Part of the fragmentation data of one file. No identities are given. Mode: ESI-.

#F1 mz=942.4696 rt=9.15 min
[78.959, 40]
[96.970, 171]
[165.811, 22]
[198.918, 113]
[216.928, 48]
[217.121, 22]
[229.877, 22]
[275.101, 23]
[305.249, 999]
[418.274, 44]
[436.285, 114]
[724.530, 310]
[844.498, 160]

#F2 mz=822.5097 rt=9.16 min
[78.959, 24]
[96.970, 31]
[305.249, 999]
[306.253, 26]
[418.274, 40]
[436.284, 122]
[724.531, 232]
[725.534, 21]

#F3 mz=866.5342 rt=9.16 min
[78.959, 260]
[96.970, 510]
[140.012, 40]
[152.996, 290]
[253.217, 31]
[279.233, 127]
[281.249, 995]
[283.264, 49]
[305.248, 34]
[307.265, 999]
[308.267, 32]
[309.281, 179]
[333.280, 54]
[335.295, 48]
[337.312, 214]
[361.309, 61]
[473.305, 40]
[563.414, 31]
[607.703, 34]
[676.761, 37]
[768.559, 447]
[779.561, 108]

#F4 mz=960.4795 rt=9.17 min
[74.931, 65]
[78.959, 351]
[96.970, 807]
[198.918, 365]
[216.929, 105]
[255.233, 115]
[279.233, 773]
[281.249, 999]
[283.264, 304]
[307.265, 475]
[742.543, 651]
[862.503, 590]
[911.777, 109]

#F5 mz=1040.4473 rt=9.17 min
[73.088, 79]
[78.959, 111]
[96.970, 297]
[123.139, 66]
[136.121, 66]
[198.918, 286]
[216.928, 642]
[235.994, 69]
[281.761, 77]
[305.248, 999]
[325.745, 79]
[337.082, 87]
[436.283, 121]
[724.536, 482]
[796.214, 91]
[844.490, 577]

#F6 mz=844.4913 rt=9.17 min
[78.959, 30]
[96.970, 53]
[224.065, 27]
[267.232, 33]
[281.249, 564]
[295.264, 274]
[305.249, 999]
[436.284, 132]
[531.989, 31]
[666.699, 36]
[724.528, 209]
[784.591, 112]

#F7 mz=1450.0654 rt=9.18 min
[166.135, 35]
[166.868, 40]
[305.249, 999]
[378.810, 40]
[436.283, 171]
[538.216, 48]
[698.434, 40]
[724.529, 544]
[823.239, 51]
[963.927, 48]
[1188.406, 39]

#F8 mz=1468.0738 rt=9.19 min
[153.965, 59]
[170.793, 52]
[273.999, 51]
[279.233, 356]
[281.249, 365]
[283.265, 68]
[291.104, 59]
[305.249, 999]
[406.333, 60]
[418.278, 89]
[436.283, 203]
[617.430, 60]
[724.532, 360]
[742.540, 361]
[908.228, 63]
[1177.017, 61]

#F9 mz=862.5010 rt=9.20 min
[89.077, 104]
[96.969, 178]
[198.252, 102]
[279.076, 102]
[279.233, 999]
[281.249, 845]
[283.264, 234]
[307.263, 161]
[742.539, 460]
[850.933, 118]

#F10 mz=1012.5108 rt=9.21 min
[78.959, 424]
[96.970, 999]
[111.151, 47]
[133.136, 56]
[163.887, 55]
[176.936, 283]
[194.946, 336]
[209.139, 56]
[212.838, 51]
[275.107, 49]
[275.137, 64]
[279.211, 55]
[304.996, 61]
[367.671, 70]
[475.326, 84]
[655.696, 56]
[816.554, 118]

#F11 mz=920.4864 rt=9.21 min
[96.969, 195]
[103.913, 183]
[258.973, 172]
[305.248, 999]
[387.417, 158]
[530.499, 178]
[601.532, 170]
[724.532, 672]
[836.348, 176]

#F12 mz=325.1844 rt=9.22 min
[65.798, 10]
[91.326, 22]
[137.560, 10]
[183.012, 17]
[325.184, 999]

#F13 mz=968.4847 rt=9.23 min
[78.959, 98]
[96.970, 395]
[101.130, 39]
[176.937, 42]
[195.898, 37]
[198.918, 69]
[246.893, 46]
[274.260, 42]
[305.249, 999]
[462.304, 53]
[750.547, 532]
[870.517, 180]

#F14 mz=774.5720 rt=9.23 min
[78.959, 216]
[281.249, 23]
[283.244, 26]
[327.233, 60]
[405.278, 999]
[406.283, 24]
[423.287, 146]
[687.537, 294]
[774.564, 46]

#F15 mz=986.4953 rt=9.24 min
[78.959, 61]
[96.970, 224]
[120.866, 38]
[140.012, 51]
[186.863, 42]
[198.918, 83]
[200.254, 54]
[216.929, 57]
[281.248, 474]
[307.265, 999]
[768.559, 525]
[888.516, 233]

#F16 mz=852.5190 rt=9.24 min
[67.968, 64]
[105.108, 75]
[269.249, 103]
[283.264, 355]
[291.233, 999]
[305.248, 473]
[323.659, 86]
[409.113, 100]
[455.168, 83]
[484.487, 97]
[617.718, 88]
[754.547, 290]

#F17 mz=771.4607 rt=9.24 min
[75.016, 68]
[78.959, 283]
[86.004, 54]
[96.960, 95]
[96.969, 98]
[152.996, 578]
[224.180, 62]
[255.233, 849]
[260.030, 77]
[281.249, 999]
[282.252, 387]
[283.259, 148]
[307.265, 500]
[308.268, 699]
[309.271, 361]
[391.225, 153]
[417.242, 139]
[479.361, 68]
[539.111, 91]
[544.625, 71]
[673.489, 596]

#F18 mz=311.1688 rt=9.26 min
[63.001, 7]
[91.940, 7]
[149.097, 9]
[183.012, 18]
[195.038, 7]
[311.169, 999]

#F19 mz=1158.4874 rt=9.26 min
[96.970, 328]
[118.844, 38]
[118.853, 33]
[176.936, 52]
[198.918, 534]
[216.929, 999]
[314.906, 183]
[1005.829, 49]

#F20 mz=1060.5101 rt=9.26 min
[78.959, 215]
[79.020, 35]
[96.970, 452]
[149.025, 33]
[176.937, 41]
[198.919, 606]
[216.929, 999]
[260.134, 43]
[296.896, 45]
[314.905, 58]
[512.220, 41]
[577.491, 40]

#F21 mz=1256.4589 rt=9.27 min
[96.970, 225]
[101.054, 47]
[185.976, 51]
[194.948, 51]
[198.918, 394]
[202.045, 44]
[216.929, 999]
[314.905, 207]
[330.919, 47]
[337.786, 52]
[339.376, 48]
[411.481, 49]
[538.838, 56]
[571.095, 68]
[881.407, 71]

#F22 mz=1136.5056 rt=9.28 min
[78.959, 476]
[96.970, 999]
[143.812, 84]
[165.146, 85]
[176.936, 423]
[194.946, 431]
[256.793, 93]
[610.067, 110]
[699.029, 112]
[732.952, 92]
[842.571, 407]
[886.434, 104]
[1055.341, 130]
[1106.853, 94]

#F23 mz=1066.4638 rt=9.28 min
[78.959, 141]
[96.970, 470]
[198.918, 125]
[216.929, 212]
[240.254, 94]
[305.248, 999]
[311.683, 107]
[750.545, 575]
[870.509, 559]

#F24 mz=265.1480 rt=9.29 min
[96.960, 248]
[99.080, 9]
[223.766, 8]
[265.148, 999]

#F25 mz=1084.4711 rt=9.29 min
[78.959, 258]
[96.970, 966]
[104.999, 237]
[198.918, 514]
[199.816, 218]
[216.928, 999]
[281.249, 397]
[307.264, 530]
[368.208, 317]
[490.979, 246]
[520.708, 329]
[681.790, 260]
[768.561, 336]
[888.515, 457]

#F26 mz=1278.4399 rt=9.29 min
[96.970, 79]
[198.918, 366]
[216.930, 146]
[300.866, 943]
[318.877, 999]
[321.108, 85]
[336.888, 862]
[620.675, 83]

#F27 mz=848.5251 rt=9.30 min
[78.959, 35]
[96.969, 26]
[305.249, 999]
[306.252, 30]
[444.291, 40]
[462.299, 102]
[750.547, 222]

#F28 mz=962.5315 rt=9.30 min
[78.959, 199]
[96.970, 999]
[120.913, 85]
[198.918, 978]
[216.929, 797]
[293.175, 89]
[435.666, 99]
[542.833, 98]
[585.176, 95]

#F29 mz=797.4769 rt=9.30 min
[66.885, 82]
[71.004, 92]
[78.959, 125]
[96.970, 117]
[152.996, 468]
[255.232, 352]
[281.249, 999]
[417.241, 374]
[493.801, 117]
[571.987, 98]
[699.499, 192]
[715.716, 91]
[766.093, 93]

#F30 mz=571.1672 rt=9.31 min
[66.914, 21]
[78.959, 42]
[226.086, 25]
[254.817, 24]
[354.742, 29]
[473.189, 999]
[491.204, 32]

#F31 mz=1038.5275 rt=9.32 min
[78.959, 314]
[96.970, 999]
[176.936, 286]
[194.947, 251]
[842.570, 146]

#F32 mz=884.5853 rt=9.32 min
[78.959, 256]
[85.045, 50]
[96.970, 999]
[194.132, 58]
[382.398, 56]
[521.089, 59]

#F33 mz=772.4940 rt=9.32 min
[78.959, 32]
[96.970, 23]
[227.202, 211]
[255.233, 999]
[256.236, 61]
[418.272, 31]
[436.284, 57]
[674.515, 295]

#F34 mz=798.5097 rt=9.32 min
[78.959, 80]
[140.012, 26]
[255.233, 793]
[281.249, 999]
[282.253, 57]
[403.262, 80]
[436.283, 94]
[462.302, 57]
[700.529, 417]
[701.535, 28]
[711.532, 28]

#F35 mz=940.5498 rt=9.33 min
[78.959, 278]
[96.970, 999]
[176.936, 202]
[194.947, 153]
[281.248, 24]
[842.575, 20]

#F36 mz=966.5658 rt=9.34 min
[78.959, 290]
[96.970, 999]
[176.936, 173]
[187.773, 30]
[189.223, 29]
[194.947, 56]
[200.954, 31]
[827.149, 33]

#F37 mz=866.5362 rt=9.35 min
[78.959, 66]
[96.970, 183]
[140.011, 67]
[152.996, 33]
[253.216, 23]
[279.233, 190]
[281.249, 256]
[283.265, 371]
[305.249, 999]
[306.251, 21]
[307.264, 398]
[309.281, 56]
[480.312, 25]
[768.558, 424]
[779.558, 24]

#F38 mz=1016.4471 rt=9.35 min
[78.959, 162]
[96.969, 559]
[122.902, 87]
[198.918, 425]
[216.929, 746]
[255.233, 197]
[281.250, 999]
[312.169, 101]
[416.496, 95]
[536.537, 134]
[537.724, 120]
[554.492, 95]
[558.516, 101]
[700.535, 659]
[820.491, 602]

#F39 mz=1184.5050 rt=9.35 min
[96.970, 156]
[176.936, 111]
[198.918, 409]
[205.987, 85]
[216.928, 999]
[217.227, 77]
[267.107, 84]
[541.113, 87]

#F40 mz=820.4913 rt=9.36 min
[78.959, 51]
[96.970, 85]
[245.805, 51]
[255.233, 319]
[263.079, 56]
[281.249, 999]
[282.254, 63]
[417.120, 67]
[438.967, 49]
[661.532, 65]
[700.528, 279]

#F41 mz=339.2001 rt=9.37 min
[57.492, 19]
[57.582, 20]
[67.179, 23]
[91.325, 61]
[96.242, 24]
[98.449, 23]
[181.640, 22]
[318.850, 25]
[339.200, 999]

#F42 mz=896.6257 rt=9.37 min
[78.959, 319]
[96.970, 999]
[194.947, 20]
[255.233, 29]
[281.249, 283]
[330.811, 21]
[332.409, 23]
[700.529, 166]

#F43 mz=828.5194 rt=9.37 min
[78.959, 35]
[152.996, 93]
[177.107, 38]
[267.233, 83]
[269.249, 402]
[281.249, 999]
[283.266, 54]
[295.264, 72]
[325.860, 53]
[416.892, 42]
[433.275, 38]
[434.016, 45]
[519.570, 42]
[690.211, 44]
[730.547, 288]
[741.551, 52]

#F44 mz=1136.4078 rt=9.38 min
[78.959, 248]
[96.970, 999]
[125.947, 148]
[129.014, 146]
[198.918, 279]
[216.928, 289]
[281.248, 805]
[300.867, 685]
[315.098, 192]
[318.877, 341]
[336.889, 382]
[490.362, 172]
[700.532, 726]
[922.432, 343]

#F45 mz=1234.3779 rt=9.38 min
[216.928, 262]
[281.247, 147]
[300.866, 219]
[318.878, 998]
[336.890, 999]
[700.545, 168]
[763.586, 162]
[923.318, 159]
[940.457, 207]

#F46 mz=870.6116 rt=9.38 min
[78.959, 272]
[96.970, 999]
[281.249, 26]
[303.234, 28]
[305.247, 22]
[396.315, 23]
[657.931, 26]
[760.173, 22]
[810.607, 21]

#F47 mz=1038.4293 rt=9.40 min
[78.959, 363]
[96.969, 999]
[107.855, 81]
[176.937, 123]
[216.928, 341]
[281.249, 741]
[294.685, 91]
[300.868, 131]
[318.876, 142]
[365.221, 86]
[365.917, 88]
[489.957, 89]
[700.527, 464]
[922.430, 134]

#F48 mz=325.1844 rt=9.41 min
[166.866, 8]
[183.012, 13]
[243.270, 7]
[325.184, 999]

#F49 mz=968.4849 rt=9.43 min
[78.959, 101]
[96.969, 428]
[155.160, 55]
[158.173, 80]
[198.917, 79]
[209.860, 57]
[235.245, 68]
[261.319, 77]
[303.233, 999]
[330.788, 90]
[353.351, 66]
[377.087, 79]
[409.335, 69]
[464.316, 117]
[643.588, 71]
[750.547, 608]
[870.510, 238]
[944.732, 72]
[965.142, 64]

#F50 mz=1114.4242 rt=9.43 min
[78.959, 191]
[128.959, 155]
[198.918, 217]
[216.928, 775]
[281.249, 570]
[477.842, 167]
[551.214, 171]
[686.073, 217]
[820.491, 999]

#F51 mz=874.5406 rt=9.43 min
[78.036, 24]
[78.959, 45]
[181.049, 29]
[285.259, 123]
[303.234, 49]
[305.251, 46]
[329.249, 999]
[330.251, 31]
[429.967, 29]
[446.301, 32]
[464.316, 125]
[570.596, 35]
[776.565, 438]

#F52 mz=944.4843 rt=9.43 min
[78.959, 113]
[94.946, 29]
[96.970, 180]
[141.903, 27]
[142.140, 28]
[198.918, 115]
[209.138, 27]
[216.930, 32]
[281.249, 999]
[282.252, 34]
[301.829, 36]
[349.814, 33]
[541.077, 36]
[565.449, 40]
[711.868, 37]
[726.551, 346]
[846.500, 204]
[862.369, 32]
[876.570, 32]
[910.412, 31]

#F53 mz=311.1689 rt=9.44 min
[80.052, 7]
[149.097, 11]
[171.943, 8]
[178.009, 7]
[183.012, 30]
[294.815, 7]
[304.328, 7]
[311.169, 999]

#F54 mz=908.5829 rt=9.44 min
[78.959, 290]
[96.970, 999]
[214.779, 24]
[277.047, 22]
[333.282, 28]

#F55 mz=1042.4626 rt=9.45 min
[80.083, 71]
[96.970, 182]
[198.918, 287]
[216.929, 433]
[281.068, 80]
[281.249, 999]
[356.785, 93]
[726.549, 455]
[735.404, 84]
[784.165, 82]
[846.505, 646]

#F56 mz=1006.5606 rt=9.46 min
[78.959, 339]
[96.970, 999]
[176.937, 67]
[194.947, 107]
[325.266, 46]
[328.059, 46]
[361.823, 54]
[409.490, 59]
[425.187, 52]
[521.517, 48]
[836.641, 57]

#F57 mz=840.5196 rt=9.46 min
[96.969, 65]
[152.996, 135]
[170.985, 40]
[279.233, 999]
[281.249, 200]
[283.265, 481]
[307.263, 161]
[392.406, 41]
[411.957, 43]
[447.286, 51]
[492.146, 45]
[611.378, 40]
[688.440, 45]
[742.544, 220]
[753.547, 67]
[761.939, 51]
[780.599, 153]

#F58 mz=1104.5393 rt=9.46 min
[78.959, 373]
[96.970, 999]
[99.869, 55]
[176.935, 116]
[194.947, 259]
[234.137, 62]
[278.949, 64]
[336.758, 65]
[363.184, 60]
[723.695, 87]
[798.502, 64]
[1018.083, 70]

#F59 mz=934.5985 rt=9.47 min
[78.959, 262]
[83.914, 42]
[96.970, 999]
[247.834, 52]
[405.393, 57]
[417.847, 58]
[473.748, 55]

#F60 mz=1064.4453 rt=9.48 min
[78.959, 560]
[96.970, 911]
[143.950, 94]
[176.935, 170]
[194.947, 145]
[216.929, 94]
[281.222, 135]
[281.248, 999]
[300.868, 115]
[318.877, 149]
[363.152, 93]
[369.307, 103]
[617.355, 101]
[642.829, 102]
[726.551, 524]
[923.452, 96]

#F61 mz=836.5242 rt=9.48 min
[62.890, 46]
[81.069, 49]
[98.970, 56]
[198.188, 62]
[248.081, 54]
[305.249, 999]
[319.264, 83]
[381.668, 63]
[738.548, 298]

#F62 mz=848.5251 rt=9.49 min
[60.003, 22]
[78.959, 46]
[90.899, 27]
[96.970, 28]
[140.012, 33]
[303.233, 999]
[304.237, 34]
[305.248, 117]
[331.264, 118]
[464.315, 132]
[632.471, 27]
[750.549, 429]

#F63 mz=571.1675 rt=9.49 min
[78.959, 29]
[456.105, 25]
[473.190, 999]
[474.190, 30]
[491.194, 28]
[548.852, 23]

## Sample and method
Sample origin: Homo sapiens
Instrument: Thermo Q Exactive Orbitrap
Study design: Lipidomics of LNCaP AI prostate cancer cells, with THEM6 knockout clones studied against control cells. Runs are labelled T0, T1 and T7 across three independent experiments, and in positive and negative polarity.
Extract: butanol-methanol (1:1)
Method: negative polarity, reversed-phase C18
Strain: LNCaP AI
Material: LNCaP AI cells
Sample: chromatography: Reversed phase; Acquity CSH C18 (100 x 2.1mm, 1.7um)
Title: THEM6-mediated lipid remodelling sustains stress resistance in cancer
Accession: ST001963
